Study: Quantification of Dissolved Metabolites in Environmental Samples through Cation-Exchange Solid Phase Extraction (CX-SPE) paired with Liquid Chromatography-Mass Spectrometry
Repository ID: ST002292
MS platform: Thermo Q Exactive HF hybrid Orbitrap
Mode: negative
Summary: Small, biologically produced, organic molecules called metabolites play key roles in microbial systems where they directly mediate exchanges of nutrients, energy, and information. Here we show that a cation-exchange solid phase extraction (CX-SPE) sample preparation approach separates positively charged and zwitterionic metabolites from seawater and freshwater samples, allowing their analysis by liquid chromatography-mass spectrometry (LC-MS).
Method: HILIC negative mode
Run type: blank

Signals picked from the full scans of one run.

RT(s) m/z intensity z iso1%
872 61.002 9.5e4 - -
872 110.969 4.8e4 - -
873 204.497 1.2e5 - -
873 114.935 9.9e4 - -
873 146.965 6.2e4 - -
873 217.072 4.4e4 - -
873 348.870 4.0e4 - -
876 94.004 6.4e4 - -
877 135.030 6.5e4 - -
877 256.927 6.2e4 - -
877 154.061 4.7e4 - -
877 93.045 4.3e4 - -
877 115.014 4.1e4 - -
878 287.954 9.4e4 - -
878 61.027 6.4e4 - -
878 205.073 4.9e4 - -
878 216.934 8.1e4 - -
878 150.962 7.1e4 - -
878 209.976 5.8e4 - -
878 141.066 4.3e4 - -
878 242.105 4.1e4 - -
879 289.950 4.6e4 - -
879 436.836 4.0e4 - -
880 262.954 1.4e5 - -
880 94.992 5.4e4 - -
880 252.902 4.7e4 - -
880 370.864 4.4e4 - -
880 270.008 4.1e4 - -
881 210.972 3.1e5 - -
881 264.899 1.2e5 - -
881 110.969 1.1e5 - -
881 200.965 9.0e4 - -
881 330.871 9.0e4 - -
881 366.928 6.0e4 - -
881 250.037 5.0e4 - -
881 340.931 4.8e4 - -
882 366.838 4.0e4 - -
884 90.991 5.7e4 - -
884 196.062 5.1e4 - -
886 402.805 6.6e4 - -
886 258.921 4.2e4 - -
887 270.940 1.7e5 - -
887 300.866 8.6e4 - -
887 212.878 5.9e4 - -
887 160.952 5.4e4 - -
889 61.017 1.1e5 - -
889 181.328 6.9e4 - -
889 61.036 5.9e4 - -
889 61.004 5.5e4 - -
889 338.855 5.0e4 - -
890 456.809 1.5e5 - -
890 358.841 1.3e5 - -
890 478.791 9.4e4 - -
890 492.880 8.6e4 - -
890 96.941 7.9e4 - -
890 230.013 6.3e4 - -
890 239.140 4.9e4 - -
891 210.992 1.8e5 - -
891 226.003 8.4e4 - -
891 61.027 8.3e4 - -
891 212.133 7.8e4 - -
891 576.758 6.6e4 - -
891 269.943 5.3e4 - -
891 94.997 4.6e4 - -
892 92.049 1.9e5 - -
892 61.116 1.9e5 - -
892 120.937 1.3e5 - -
892 81.952 1.0e5 - -
892 227.085 9.2e4 - -
892 139.969 8.1e4 - -
892 95.983 6.8e4 - -
892 612.829 5.9e4 - -
892 97.207 4.9e4 - -
893 108.019 2.9e5 - -
893 214.080 2.8e5 - -
893 336.859 2.7e5 - -
893 149.046 1.9e5 - -
893 141.000 1.6e5 - -
893 202.073 1.4e5 - -
893 143.107 1.2e5 - -
893 152.046 1.1e5 - -
893 215.997 1.0e5 - -
893 176.082 8.6e4 - -
893 79.029 8.4e4 - -
893 200.057 7.0e4 - -
893 104.024 6.4e4 - -
893 169.051 6.3e4 - -
893 180.942 5.9e4 - -
893 92.033 5.8e4 - -
893 96.712 5.4e4 - -
893 215.010 4.7e4 - -
893 94.963 4.3e4 - -
894 172.062 1.5e5 - -
894 409.002 1.5e5 - -
894 161.046 1.3e5 - -
894 114.935 1.2e5 - -
894 308.049 1.2e5 - -
894 253.915 9.2e4 - -
894 196.931 9.1e4 - -
894 528.951 8.8e4 - -
894 212.019 8.2e4 - -
894 195.926 7.7e4 - -
894 684.972 7.4e4 - -
894 648.901 6.2e4 - -
894 768.850 5.1e4 - -
894 374.900 4.6e4 - -
894 155.035 4.6e4 - -
894 152.917 4.4e4 - -
894 296.922 4.2e4 - -
895 114.994 1.7e5 - -
895 95.951 1.3e5 - -
895 314.877 1.0e5 - -
895 69.008 8.4e4 - -
895 115.039 8.3e4 - -
895 233.971 8.2e4 - -
895 116.934 5.4e4 - -
895 76.987 5.1e4 - -
895 237.089 3.9e4 - -
896 230.997 2.1e5 - -
896 184.991 1.5e5 - -
896 191.019 1.5e5 - -
896 218.905 1.2e5 - -
896 218.944 1.0e5 - -
896 232.883 5.3e4 - -
896 185.999 5.3e4 - -
897 203.056 1.1e5 - -
897 180.077 4.5e4 - -
898 238.891 2.2e5 - -
899 176.986 9.7e4 - -
899 134.915 9.2e4 - -
899 254.912 8.8e4 - -
899 64.000 7.7e4 - -
899 157.011 6.1e4 - -
899 330.893 5.6e4 - -
900 260.874 2.2e5 - -
900 141.000 1.6e5 - -
900 190.965 9.7e4 - -
900 132.029 7.2e4 - -
900 348.903 7.0e4 - -
900 402.805 6.6e4 - -
900 500.773 6.2e4 - -
900 598.740 4.6e4 - -
901 380.823 8.6e4 - -
901 158.016 4.1e4 - -
901 122.024 4.0e4 - -
901 174.908 3.9e4 - -
903 112.998 6.5e4 - -
904 212.018 7.4e4 - -
905 210.932 6.4e4 - -
905 117.020 5.0e4 - -
905 406.831 4.6e4 - -
905 68.024 4.1e4 - -
906 169.051 5.4e4 - -
907 224.906 2.4e5 - -
907 208.934 1.4e5 - -
907 173.957 1.4e5 - -
907 114.935 1.0e5 - -
907 330.871 8.4e4 - -
907 235.954 7.4e4 - -
907 366.838 4.4e4 - -
908 264.899 1.8e5 - -
908 125.899 8.7e4 - -
908 132.867 6.1e4 - -
908 240.881 4.1e4 - -
909 174.954 9.6e4 - -
910 131.975 4.1e4 - -
912 100.039 1.2e5 - -
912 104.024 7.1e4 - -
912 94.040 4.7e4 - -
912 172.070 4.4e4 - -
912 158.072 3.9e4 - -
913 176.046 4.1e4 - -
913 115.014 4.0e4 - -
915 125.035 1.6e5 - -
916 195.051 5.2e4 - -
916 110.939 4.5e4 - -
916 237.090 4.5e4 - -
917 111.019 1.3e5 - -
917 210.078 7.9e4 - -
917 436.835 5.1e4 - -
917 232.084 4.1e4 - -
918 312.012 5.4e4 - -
919 298.914 4.1e4 - -
920 243.993 1.6e5 - -
920 232.925 1.3e5 - -
921 61.116 1.3e5 - -
922 227.093 4.6e4 - -
923 141.000 1.5e5 - -
923 114.935 8.3e4 - -
923 286.913 5.4e4 - -
926 61.027 5.9e4 - -
926 339.201 3.9e4 - -
927 107.024 2.6e5 - -
927 174.067 8.6e4 - -
927 146.055 6.8e4 - -
927 132.020 4.9e4 - -
927 162.030 4.1e4 - -
927 252.100 3.9e4 - -
927 84.990 4.5e4 - -
927 194.940 4.4e4 - -
927 176.046 4.0e4 - -
930 139.006 8.0e4 - -
932 143.035 5.8e4 - -
932 155.036 5.1e4 - -
933 61.996 2.4e5 - -
933 189.040 9.2e4 - -
936 114.935 1.0e5 - -
937 212.132 7.2e4 - -
937 125.899 6.8e4 - -
937 93.018 5.7e4 - -
937 336.328 4.6e4 - -
938 137.035 1.3e5 - -
938 142.040 7.8e4 - -
938 160.062 7.8e4 - -
938 172.051 5.5e4 - -
938 178.073 3.9e4 - -
939 146.965 4.8e4 - -
940 119.024 1.4e5 - -
940 195.992 9.0e4 - -
940 155.946 6.0e4 - -
941 227.092 4.6e4 - -
941 117.045 4.2e4 - -
943 61.116 1.6e5 - -
943 184.062 1.1e5 - -
944 90.970 1.6e5 - -
944 61.027 5.5e4 - -
944 108.032 3.9e4 - -
944 61.010 3.9e4 - -
946 239.872 5.9e4 - -
947 175.024 1.9e5 - -
947 237.871 1.1e5 - -
947 172.983 5.8e4 - -
947 227.087 5.5e4 - -
949 156.894 1.1e5 - -
949 117.020 7.4e4 - -
949 161.893 7.3e4 - -
949 158.892 7.1e4 - -
949 242.105 4.6e4 - -
949 229.084 4.5e4 - -
949 188.094 4.0e4 - -
950 137.940 2.8e5 - -
950 160.892 1.1e5 - -
950 238.870 1.1e5 - -
950 234.872 9.5e4 - -
950 114.935 8.2e4 - -
950 236.870 7.5e4 - -
950 109.941 7.2e4 - -
950 61.017 6.7e4 - -
950 242.873 5.7e4 - -
950 134.864 5.5e4 - -
950 318.849 5.0e4 - -
951 162.893 1.9e5 - -
951 159.893 1.1e5 - -
952 164.895 6.7e4 - -
953 240.871 1.4e5 - -
953 61.027 7.5e4 - -
953 212.019 6.8e4 - -
953 232.084 4.3e4 - -
956 116.982 5.7e4 - -
957 157.011 4.8e4 - -
958 139.937 4.4e4 - -
959 61.001 2.8e5 - -
960 121.040 2.2e5 - -
960 146.055 6.7e4 - -
960 158.072 6.4e4 - -
960 229.084 4.5e4 - -
960 148.062 4.4e4 - -
960 164.065 4.3e4 - -
960 168.041 4.2e4 - -
960 164.057 4.0e4 - -
961 199.062 5.9e4 - -
961 219.088 3.9e4 - -
962 61.996 2.7e5 - -
962 370.864 7.2e4 - -
962 171.102 4.6e4 - -
962 125.071 4.6e4 - -
962 117.091 4.2e4 - -
962 138.940 4.1e4 - -
963 125.899 6.9e4 - -
963 182.047 3.9e4 - -
965 138.030 7.5e4 - -
965 149.035 4.2e4 - -
966 168.077 4.7e4 - -
966 119.035 4.2e4 - -
966 96.987 3.9e4 - -
970 192.911 7.0e4 - -
971 188.094 5.3e4 - -
971 207.088 4.7e4 - -
971 242.105 4.3e4 - -
972 212.016 6.2e4 - -
973 114.933 1.3e5 - -
973 196.903 7.0e4 - -
973 226.073 4.1e4 - -
974 117.928 2.6e5 - -
974 272.884 1.6e5 - -
974 99.925 1.2e5 - -
974 192.077 3.9e4 - -
975 136.891 8.5e4 - -
976 61.002 2.9e5 - -
976 161.009 8.6e4 - -
977 134.894 2.5e5 - -
977 118.926 6.8e4 - -
977 61.027 6.5e4 - -
977 273.883 4.0e4 - -
978 195.906 1.9e5 1 12
978 157.011 6.1e4 - -
978 440.861 4.1e4 - -
980 61.017 1.5e5 - -
980 212.133 8.0e4 - -
980 211.276 5.8e4 - -
980 155.035 5.2e4 - -
980 139.062 4.3e4 - -
980 93.017 4.0e4 - -
982 97.003 4.5e4 - -
982 121.059 4.1e4 - -
982 153.030 4.1e4 - -
982 122.024 4.0e4 - -
982 112.003 3.9e4 - -
984 61.116 1.5e5 - -
985 61.996 2.9e5 - -
985 61.017 7.0e4 - -
985 212.019 6.5e4 - -
986 147.056 4.9e4 - -
986 172.051 4.5e4 - -
986 172.070 4.4e4 - -
986 252.101 4.4e4 - -
986 211.063 4.0e4 - -
988 143.107 1.0e5 - -
988 110.939 8.3e4 - -
988 147.030 6.9e4 - -
988 227.087 4.7e4 - -
989 212.016 6.0e4 - -
989 224.094 3.9e4 - -
990 136.942 1.3e5 - -
990 180.926 3.9e4 - -
991 191.019 1.4e5 - -
992 242.105 4.7e4 - -
995 127.050 8.3e4 - -
995 117.020 6.8e4 - -
995 240.089 4.6e4 - -
995 164.065 4.3e4 - -
999 143.915 2.7e5 - -
999 194.940 6.5e4 - -
999 169.834 4.1e4 - -
1002 185.046 4.3e4 - -
1003 61.001 3.1e5 - -
1003 160.062 9.4e4 - -
1003 76.987 6.2e4 - -
1003 168.077 5.3e4 - -
1003 170.046 4.4e4 - -
1003 218.068 4.3e4 - -
1003 135.037 4.2e4 - -
1004 76.003 8.4e4 - -
1006 182.047 4.8e4 - -
1006 217.073 4.3e4 - -
1007 298.914 6.3e4 - -
1007 227.091 5.1e4 - -
1008 131.993 1.7e5 - -
1008 114.019 1.1e5 - -
1012 149.009 3.9e4 - -
1013 183.988 1.7e5 - -
1013 198.954 1.1e5 - -
1016 143.107 1.1e5 - -
1016 258.922 6.8e4 - -
1016 61.009 4.0e4 - -
1017 213.966 4.8e4 - -
1018 141.000 1.3e5 - -
1018 227.088 5.3e4 - -
1019 61.017 1.6e5 - -
1019 114.935 9.5e4 - -
1019 94.004 9.0e4 - -
1019 104.024 7.2e4 - -
1019 116.034 5.0e4 - -
1020 157.011 6.4e4 - -
1021 212.131 6.9e4 - -
1022 97.040 1.9e5 - -
1022 117.020 7.1e4 - -
1022 211.074 5.3e4 - -
1022 108.044 4.9e4 - -
1023 146.054 6.9e4 - -
1023 115.014 4.4e4 - -
1023 137.054 4.1e4 - -
1023 136.014 4.0e4 - -
1026 360.889 5.9e4 - -
1028 61.027 5.5e4 - -
1028 244.084 4.2e4 - -
1030 426.861 4.4e4 - -
1031 61.998 6.8e4 - -
1032 172.051 5.1e4 - -
1032 190.062 4.4e4 - -
1035 61.001 2.6e5 - -
1035 61.036 5.6e4 - -
1036 320.896 8.6e4 - -
1036 212.018 6.5e4 - -
1036 339.201 4.0e4 - -
1037 206.047 6.7e4 - -
1037 242.105 4.9e4 - -
1037 217.073 4.6e4 - -
1037 97.003 4.5e4 - -
1040 153.030 4.5e4 - -
